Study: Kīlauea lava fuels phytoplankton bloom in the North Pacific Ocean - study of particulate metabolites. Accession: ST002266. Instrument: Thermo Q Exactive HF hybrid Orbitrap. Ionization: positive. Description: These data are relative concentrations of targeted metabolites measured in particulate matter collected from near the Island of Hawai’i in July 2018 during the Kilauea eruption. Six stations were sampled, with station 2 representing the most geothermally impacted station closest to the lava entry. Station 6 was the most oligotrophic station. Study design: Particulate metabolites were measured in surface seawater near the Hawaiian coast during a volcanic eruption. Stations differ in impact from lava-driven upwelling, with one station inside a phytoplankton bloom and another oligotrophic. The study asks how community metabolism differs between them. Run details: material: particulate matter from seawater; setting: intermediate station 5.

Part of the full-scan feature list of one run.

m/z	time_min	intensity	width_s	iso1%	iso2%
102.0424	10.61	5.8e4	9	-	-
183.9884	10.61	3.4e4	2	-	-
129.5551	10.61	7.9e4	189	-	-
111.5380	10.61	5.3e4	14	-	-
321.2426	10.62	9.9e4	3	-	-
102.0917	10.63	8.3e4	2	-	-
122.5581	10.63	3.5e4	9	-	-
197.0202	10.63	5.7e4	15	-	-
311.9049	10.63	4.4e4	48	-	-
299.3058	10.63	4.3e4	4	-	-
209.5730	10.63	3.3e4	20	-	-
95.0496	10.64	1.3e5	10	-	-
222.6054	10.64	6.1e4	3	-	-
188.5635	10.64	1.6e5	5	-	-
181.0415	10.64	3.5e4	40	-	-
169.0088	10.65	5.5e4	47	-	-
239.2006	10.65	4.0e4	3	-	-
209.0768	10.65	8.7e4	17	-	-
324.8430	10.65	8.5e4	331	-	-
111.5222	10.66	4.1e4	7	-	-
102.0916	10.67	8.3e4	2	-	-
388.2119	10.67	5.9e4	7	34	-
102.0425	10.67	5.4e4	14	-	-
163.0754	10.68	4.8e5	6	12	-
279.1592	10.68	2.9e5	6	-	-
365.1361	10.68	1.7e5	6	30	-
232.0807	10.68	3.6e4	4	-	-
343.1541	10.68	1.9e5	7	24	-
105.0339	10.68	8.8e4	5	-	-
360.1806	10.69	1.4e5	5	25	-
131.0351	10.69	3.8e4	8	-	-
111.0206	10.70	4.1e5	7	-	-
172.9564	10.71	4.3e5	35	-	-
102.0917	10.71	8.3e4	3	-	-
277.1799	10.71	7.8e4	4	-	-
183.9884	10.71	3.4e4	7	-	-
337.8569	10.71	3.3e4	235	-	-
156.9906	10.71	1.3e5	6	-	-
205.0860	10.72	3.3e4	7	-	-
188.5634	10.73	1.7e5	4	-	-
280.1625	10.73	5.0e4	7	-	-
199.9880	10.74	4.8e5	6	-	-
475.2974	10.75	7.8e4	3	-	-
102.0259	10.75	5.1e4	14	-	-
319.2843	10.75	3.5e4	2	-	-
336.3108	10.76	3.5e4	4	-	-
183.9886	10.76	4.0e4	12	-	-
98.5125	10.77	3.5e5	135	-	-
102.0917	10.77	8.3e4	4	-	-
222.6068	10.77	5.5e4	8	-	-
197.0199	10.77	4.8e4	4	-	-
199.9880	10.78	4.4e5	2	-	-
95.0496	10.78	1.1e5	4	-	-
156.9906	10.78	1.4e5	3	-	-
275.2581	10.78	6.2e4	4	-	-
188.5634	10.79	1.3e5	1	-	-
102.0917	10.79	7.5e4	3	-	-
111.0206	10.82	4.0e5	9	-	-
111.5220	10.82	4.7e4	5	-	-
95.0488	10.84	8.4e4	2	-	-
156.9906	10.84	1.2e5	3	-	-
102.0917	10.85	8.5e4	3	-	-
101.7687	10.85	3.6e4	3	-	-
102.3008	10.85	3.5e4	2	-	-
199.0140	10.86	1.4e5	435	-	-
197.0202	10.86	5.7e4	6	-	-
111.0206	10.87	4.2e5	22	-	-
389.1118	10.87	3.5e4	2	-	-
156.9907	10.87	1.3e5	5	-	-
103.9559	10.88	2.1e5	1	-	-
188.5635	10.88	1.4e5	12	-	-
199.9881	10.89	5.2e5	15	7	-
102.0917	10.89	8.4e4	1	-	-
103.9559	10.90	2.1e5	1	-	-
111.5220	10.91	3.6e4	4	-	-
123.0406	10.92	8.2e5	4	-	-
209.0768	10.92	7.4e4	21	-	-
228.2323	10.92	6.7e4	4	-	-
232.1697	10.92	5.9e4	3	-	-
95.0497	10.93	1.0e5	12	-	-
102.0917	10.94	8.5e4	3	-	-
112.0183	10.95	1.7e5	252	-	-
156.9906	10.95	1.3e5	1	-	-
438.3792	10.95	3.5e4	6	-	-
91.0548	10.96	6.1e5	3	8	-
190.0499	10.96	2.3e5	3	12	-
358.2014	10.96	2.1e5	3	23	-
343.0967	10.96	7.7e4	3	-	-
397.0961	10.96	5.2e4	2	-	-
163.0014	10.96	3.4e4	99	-	-
335.1255	10.96	2.2e5	3	26	-
121.0287	10.96	5.0e4	3	-	-
101.7687	10.96	3.3e4	9	-	-
205.0861	10.97	1.8e5	3	-	-
330.1700	10.97	4.0e4	3	-	-
217.0754	10.97	3.8e4	3	-	-
131.0351	10.98	3.8e4	18	-	-
355.2820	11.00	5.3e4	5	-	-
394.3530	11.00	4.2e4	4	-	-
109.5220	11.00	2.0e5	86	-	-
519.2198	11.00	6.1e4	6	-	-
197.0202	11.00	6.0e4	10	-	-
111.5380	11.01	3.5e4	4	-	-
200.9912	11.01	3.4e4	4	-	-
111.5221	11.01	3.8e4	6	-	-
123.0406	11.02	7.6e5	5	-	-
554.2569	11.02	5.9e4	6	-	-
350.3267	11.02	5.1e4	4	-	-
124.5437	11.03	3.9e5	427	-	-
156.9907	11.03	1.3e5	8	-	-
326.8400	11.03	1.1e5	325	-	-
392.8303	11.03	3.5e4	21	-	-
304.6905	11.04	3.8e4	11	-	-
330.3369	11.07	1.3e5	4	27	-
102.0917	11.07	8.5e4	8	-	-
103.9559	11.08	2.1e5	12	-	-
188.5635	11.08	1.4e5	4	-	-
111.5380	11.08	4.7e4	8	-	-
92.5229	11.09	3.4e4	5	-	-
156.9906	11.10	1.2e5	1	-	-
123.0406	11.13	7.8e5	6	-	-
103.9559	11.13	2.1e5	2	-	-
102.0918	11.13	8.4e4	6	-	-
222.6051	11.13	5.8e4	22	-	-
108.0232	11.13	5.4e4	15	-	-
156.9907	11.14	1.3e5	7	-	-
103.9559	11.15	2.3e5	27	-	-
97.5148	11.18	3.4e4	10	-	-
124.0413	11.19	1.1e5	17	-	-
131.0351	11.19	3.9e4	9	-	-
199.9880	11.19	4.9e5	7	-	-
309.9079	11.19	1.1e5	352	-	-
102.0917	11.19	8.5e4	3	-	-
102.0425	11.19	5.5e4	16	-	-
122.5582	11.19	3.5e4	8	-	-
144.9964	11.19	3.3e4	34	-	-
197.0202	11.20	5.7e4	21	-	-
123.0406	11.20	8.4e5	10	2	-
102.0264	11.21	4.9e4	5	-	-
181.0478	11.22	1.6e5	147	-	-
299.2582	11.22	6.0e4	7	-	-
111.0205	11.24	3.8e5	2	-	-
307.9109	11.25	1.2e5	294	-	-
172.9564	11.25	4.3e5	61	-	-
95.0444	11.27	3.4e5	86	-	-
156.9906	11.27	1.2e5	4	-	-
102.0917	11.27	8.5e4	5	-	-
102.0424	11.27	5.2e4	13	-	-
222.6068	11.27	5.1e4	2	-	-
111.5379	11.27	3.6e4	11	-	-
111.5221	11.28	4.7e4	5	-	-
102.0259	11.28	5.1e4	5	-	-
126.5423	11.28	5.0e4	19	-	-
125.0381	11.29	1.2e5	99	-	-
209.0768	11.29	6.4e4	14	-	-
319.9368	11.30	4.2e4	143	-	-
317.9398	11.30	6.6e4	106	-	-
199.9881	11.31	4.3e5	5	7	-
156.9907	11.32	1.2e5	4	-	-
457.3502	11.32	3.3e4	4	-	-
143.5622	11.32	5.2e4	10	-	-
452.3948	11.33	5.1e4	6	39	-
123.0406	11.33	8.1e5	2	12	-
111.5223	11.34	4.0e4	4	-	-
183.9886	11.34	3.5e4	9	-	-
408.3686	11.35	1.1e5	5	26	-
102.0916	11.36	7.2e4	1	-	-
413.3239	11.36	6.2e4	4	-	-
111.0206	11.36	3.7e5	8	-	-
391.3419	11.36	6.6e4	7	26	-
111.5380	11.37	4.4e4	7	-	-
156.9907	11.38	1.1e5	4	-	-
130.5334	11.39	3.5e5	403	-	-
102.0917	11.39	9.3e4	2	-	-
122.5581	11.39	3.7e4	11	-	-
369.2977	11.39	6.8e4	4	-	-
222.6065	11.39	4.5e4	2	-	-
123.0406	11.40	7.8e5	6	-	-
199.9881	11.40	4.2e5	1	6	-
102.0917	11.40	9.8e4	6	-	-
364.3422	11.40	5.8e4	5	-	-
215.9801	11.41	2.5e5	42	-	-
101.7687	11.41	3.3e4	8	-	-
403.2329	11.42	3.6e4	3	-	-
111.5380	11.43	4.1e4	6	-	-
336.8688	11.43	3.7e4	70	-	-
327.3371	11.43	3.6e4	7	-	-
111.0206	11.43	3.6e5	3	-	-
124.0413	11.43	1.1e5	6	-	-
222.6048	11.43	5.6e4	9	-	-
111.0206	11.46	3.8e5	2	-	-
199.9881	11.46	4.4e5	4	-	-
169.0088	11.46	5.0e4	121	-	-
369.1252	11.46	4.0e4	3	-	-
124.0415	11.48	9.2e4	4	-	-
111.0206	11.49	3.9e5	10	-	-
156.9907	11.49	1.2e5	8	-	-
199.9881	11.51	4.2e5	3	-	-
188.5635	11.51	1.6e5	15	-	-
331.2844	11.51	1.4e5	3	22	-
